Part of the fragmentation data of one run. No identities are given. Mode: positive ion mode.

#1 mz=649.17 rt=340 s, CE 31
strong (>30%): 647.57
medium (5-30%): 615.56 629.61 321.39 649.49 393.06 603.53 604.55 587.65 395.06 632.37 631.48 586.47 569.88 591.49 621.17 564.44 466.06 573.36 333.23 441.19 605.73

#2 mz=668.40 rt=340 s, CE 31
strong (>30%): 650.14 289.04
medium (5-30%): 649.50 289.97 432.89 433.99 506.00 361.91 361.01 578.01 216.62 288.32 431.31 505.07 577.00
weak (<5%): 360.24 504.41

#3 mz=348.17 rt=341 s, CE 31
strong (>30%): 331.16
medium (5-30%): 329.22 330.49
weak (<5%): 299.39 343.25 297.28 265.15 291.04

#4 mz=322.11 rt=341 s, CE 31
strong (>30%): 305.25
medium (5-30%): 287.30 221.20 269.34 207.21
weak (<5%): 135.16

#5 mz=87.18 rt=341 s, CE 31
strong (>30%): 55.08 69.12
medium (5-30%): 57.23

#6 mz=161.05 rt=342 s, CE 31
strong (>30%): 129.02
weak (<5%): 143.11

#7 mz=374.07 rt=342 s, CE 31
strong (>30%): 357.16
medium (5-30%): 339.34

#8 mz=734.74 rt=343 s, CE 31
strong (>30%): 716.76 715.57 702.49 701.54 717.49 343.09 690.46 689.28 471.28 670.40 659.60 703.55 675.12
medium (5-30%): 691.60 677.44 478.54 673.88 698.20 345.15 705.51 687.47 734.71

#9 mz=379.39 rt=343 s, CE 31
strong (>30%): 360.92 361.92
medium (5-30%): 145.21 347.35 343.35 371.07 288.91 346.28 217.82 301.39
weak (<5%): 288.31 215.58 305.22 306.54 216.80 248.29 290.15

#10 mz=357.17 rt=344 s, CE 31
strong (>30%): 265.22 339.24 283.11 247.22

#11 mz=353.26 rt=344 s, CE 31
strong (>30%): 335.47 334.77 321.20 311.43 323.23 338.15 320.21 310.82 312.19 205.13 336.35
medium (5-30%): 225.07 269.29 229.13 219.14 309.58 234.31 257.26 297.23 209.01 179.30 262.07

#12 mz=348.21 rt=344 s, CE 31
strong (>30%): 331.24
medium (5-30%): 175.13 249.19 189.24 161.15 203.22 330.62 313.31 135.15 247.29 235.19 279.27 149.19 223.13 133.20 217.24 285.28 173.13 147.06 209.13 261.18 159.16

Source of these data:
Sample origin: Rattus norvegicus
Acquired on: Thermo Q Exactive Orbitrap
This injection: method: positive mode, reversed phase C18-PFP; material: brain tissue; chromatography: Reversed phase; ACE Excel 2 C18-PFP (100 x 2.1mm, 2um)
Dataset: Cocaine administration and withdrawal
Accession: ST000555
